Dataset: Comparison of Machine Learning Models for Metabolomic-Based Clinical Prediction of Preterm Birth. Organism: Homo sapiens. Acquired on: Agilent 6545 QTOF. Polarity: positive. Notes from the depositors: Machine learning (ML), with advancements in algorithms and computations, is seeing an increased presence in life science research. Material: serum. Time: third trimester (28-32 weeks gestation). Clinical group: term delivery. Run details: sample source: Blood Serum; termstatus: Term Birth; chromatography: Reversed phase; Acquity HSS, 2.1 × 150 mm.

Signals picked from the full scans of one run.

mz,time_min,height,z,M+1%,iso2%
405.209,5.21,1.9e3,-,-,-
107.513,5.21,8.6e2,-,-,-
135.044,5.22,1.3e3,-,-,-
167.107,5.22,9.6e2,-,-,-
430.300,5.22,1.3e3,-,-,-
317.193,5.23,4.2e3,1,13,-
263.126,5.23,1.7e3,-,-,-
194.117,5.23,7.5e2,-,-,-
217.107,5.24,1.2e3,-,-,-
207.159,5.25,3.0e3,-,-,-
291.112,5.25,2.3e3,-,-,-
316.172,5.25,1.5e3,-,-,-
209.115,5.25,1.9e3,-,-,-
211.132,5.25,7.7e2,-,-,-
670.993,5.25,6.8e2,3,116,-
135.081,5.26,6.6e2,-,-,-
243.120,5.26,9.9e2,-,-,-
283.115,5.27,3.0e3,1,15,-
299.182,5.27,9.4e2,-,-,-
428.230,5.27,6.5e2,-,-,-
123.057,5.27,1.2e3,-,-,-
222.110,5.27,9.3e2,-,-,-
297.130,5.28,2.3e3,1,13,-
279.120,5.29,1.9e3,-,-,-
386.240,5.29,1.2e3,1,25,-
186.149,5.29,9.7e2,-,-,-
231.158,5.30,4.3e3,1,12,-
208.131,5.30,3.2e3,1,14,-
295.151,5.30,2.9e3,-,-,-
497.308,5.30,8.3e2,-,-,-
139.112,5.30,6.3e2,-,-,-
253.104,5.30,1.8e3,-,-,-
206.115,5.30,1.5e3,-,-,-
239.127,5.31,2.0e3,-,-,-
144.062,5.31,7.4e2,-,-,-
597.344,5.31,6.0e2,-,-,-
343.172,5.31,3.9e3,1,13,-
329.156,5.32,8.4e2,-,-,-
223.094,5.34,3.2e3,-,-,-
288.126,5.34,6.2e2,-,-,-
474.326,5.34,1.1e3,-,-,-
231.023,5.35,3.5e3,-,-,-
267.156,5.35,1.6e3,-,-,-
265.104,5.35,8.9e2,-,-,-
321.130,5.35,8.5e2,-,-,-
450.241,5.35,8.1e2,-,-,-
327.177,5.35,7.1e2,-,-,-
221.115,5.35,3.2e3,1,13,-
449.234,5.35,1.4e3,-,-,-
245.114,5.35,8.9e2,-,-,-
200.128,5.36,5.9e2,-,-,-
293.136,5.37,1.4e3,-,-,-
163.073,5.37,9.0e2,-,-,-
325.125,5.37,1.7e3,1,21,-
153.091,5.38,2.2e3,-,-,-
249.109,5.38,1.7e3,-,-,-
209.049,5.38,1.8e3,-,-,-
275.088,5.38,5.8e2,-,-,-
218.211,5.39,4.1e3,1,13,-
385.159,5.40,7.5e2,-,-,-
167.038,5.40,7.1e2,-,-,-
266.047,5.40,6.2e2,-,-,-
207.099,5.40,3.0e3,-,-,-
356.263,5.40,5.7e2,-,-,-
277.141,5.41,9.3e2,-,-,-
359.203,5.41,5.8e2,-,-,-
197.117,5.41,2.1e3,-,-,-
272.186,5.41,1.6e3,-,-,-
311.146,5.42,9.5e2,-,-,-
208.065,5.42,5.6e2,-,-,-
619.750,5.42,2.5e3,2,69,-
197.079,5.42,1.6e3,-,-,-
213.121,5.42,1.1e3,-,-,-
179.106,5.42,7.2e2,-,-,-
638.724,5.43,3.0e3,2,58,-
630.741,5.43,1.3e3,2,59,-
331.171,5.43,8.1e2,-,-,-
646.709,5.43,6.8e2,2,52,-
183.101,5.44,1.0e3,-,-,-
286.201,5.44,7.3e2,-,-,-
518.352,5.44,7.0e2,-,-,-
523.308,5.45,3.7e3,1,20,-
247.087,5.45,1.6e3,-,-,-
89.060,5.45,6.4e2,-,-,-
425.300,5.46,2.3e3,1,23,-
221.079,5.46,2.0e3,-,-,-
107.070,5.46,1.3e3,-,-,-
373.182,5.46,1.3e3,-,-,-
101.044,5.46,8.7e2,-,-,-
121.557,5.46,6.7e2,-,-,-
493.261,5.46,9.5e2,-,-,-
241.204,5.48,2.7e3,2,35,-
223.169,5.48,2.1e3,1,16,-
287.146,5.48,3.0e3,1,13,-
123.081,5.48,2.7e3,-,-,-
343.172,5.48,1.8e3,1,17,-
109.064,5.48,7.5e2,-,-,-
182.190,5.48,6.5e2,-,-,-
608.376,5.48,5.8e2,-,-,-
279.120,5.49,2.1e3,-,-,-
283.115,5.49,1.2e3,-,-,-
386.240,5.49,6.8e2,-,-,-
213.050,5.50,1.0e3,-,-,-
400.290,5.50,9.4e2,-,-,-
268.085,5.50,1.9e3,-,-,-
430.127,5.50,1.6e3,-,-,-
397.152,5.50,6.7e2,-,-,-
273.169,5.51,4.2e3,1,16,-
284.057,5.51,3.8e3,1,13,10
139.007,5.51,3.0e3,-,-,-
283.050,5.51,1.6e3,-,-,-
625.249,5.51,1.5e3,1,25,-
403.169,5.51,1.4e3,-,-,-
199.080,5.51,1.1e3,-,-,-
155.060,5.51,7.8e2,-,-,-
399.188,5.51,6.6e2,-,-,-
335.143,5.51,5.9e2,-,-,-
431.135,5.51,3.2e3,1,18,11
125.096,5.51,3.0e3,-,-,-
125.541,5.51,2.2e3,-,-,-
302.137,5.51,1.7e3,2,29,-
180.033,5.51,1.7e3,-,-,-
253.104,5.51,1.5e3,1,21,-
255.057,5.51,1.4e3,-,-,-
135.048,5.51,9.4e2,-,-,-
443.161,5.51,9.3e2,-,-,-
437.145,5.51,9.1e2,-,-,-
143.107,5.51,7.6e2,-,-,-
214.143,5.51,7.1e2,-,-,-
647.230,5.51,7.0e2,-,-,-
251.087,5.51,5.9e2,-,-,-
253.141,5.52,3.7e3,1,11,-
160.057,5.52,8.6e2,-,-,-
243.031,5.52,6.9e2,-,-,-
233.138,5.53,2.5e3,-,-,-
465.206,5.53,1.2e3,-,-,-
215.127,5.53,4.0e3,1,14,-
567.334,5.53,2.1e3,-,-,-
230.099,5.53,1.2e3,-,-,-
459.189,5.53,9.2e2,-,-,-
247.093,5.53,6.6e2,-,-,-
156.559,5.54,1.2e3,-,-,-
375.198,5.54,1.1e3,1,35,-
497.309,5.54,7.9e2,-,-,-
537.286,5.54,6.5e2,-,-,-
277.102,5.55,1.8e3,-,-,-
291.120,5.55,9.0e2,-,-,-
568.337,5.55,5.7e2,-,-,-
90.507,5.56,7.9e2,-,-,-
154.123,5.56,6.5e2,-,-,-
225.146,5.57,9.2e2,-,-,-
269.136,5.58,3.4e3,-,-,-
241.104,5.58,2.1e3,-,-,-
202.017,5.58,1.2e3,-,-,-
217.990,5.58,9.4e2,-,-,-
101.060,5.58,2.7e3,-,-,-
283.151,5.58,2.3e3,-,-,-
239.125,5.58,1.9e3,-,-,-
252.180,5.58,8.0e2,-,-,-
208.035,5.58,7.1e2,-,-,-
159.065,5.58,6.3e2,-,-,-
236.113,5.58,6.1e2,-,-,-
235.154,5.59,3.6e3,-,-,-
160.991,5.59,2.0e3,-,-,-
197.115,5.59,1.5e3,-,-,-
444.316,5.61,1.5e3,-,-,-
209.093,5.61,1.4e3,-,-,-
281.099,5.61,1.4e3,-,-,-
244.155,5.61,7.4e2,-,-,-
245.174,5.62,1.2e3,-,-,-
417.178,5.62,8.4e2,-,-,-
271.115,5.62,4.1e3,1,14,-
267.120,5.62,2.3e3,-,-,-
307.151,5.62,7.6e2,-,-,-
208.130,5.62,7.6e2,-,-,-
351.111,5.62,6.9e2,-,-,-
304.153,5.62,6.6e2,-,-,-
156.068,5.63,7.5e2,-,-,-
209.079,5.63,6.8e2,-,-,-
139.076,5.63,6.3e2,-,-,-
112.991,5.63,5.6e2,-,-,-
213.110,5.63,4.2e3,-,-,-
191.128,5.63,3.8e3,1,11,-
217.081,5.63,3.5e3,-,-,-
188.000,5.63,3.5e3,-,-,-
99.080,5.63,2.8e3,-,-,-
235.093,5.63,2.0e3,-,-,-
292.070,5.63,1.7e3,-,-,-
465.200,5.63,1.6e3,1,17,-
109.101,5.63,1.6e3,-,-,-
238.142,5.63,1.6e3,-,-,-
218.087,5.63,1.5e3,2,21,-
161.065,5.63,1.1e3,-,-,-
71.085,5.63,1.1e3,-,-,-
202.113,5.63,9.3e2,-,-,-
434.158,5.63,8.7e2,-,-,-
117.091,5.63,8.3e2,-,-,-
296.156,5.63,7.6e2,-,-,-
403.229,5.63,6.8e2,-,-,-
345.187,5.63,6.0e2,-,-,-
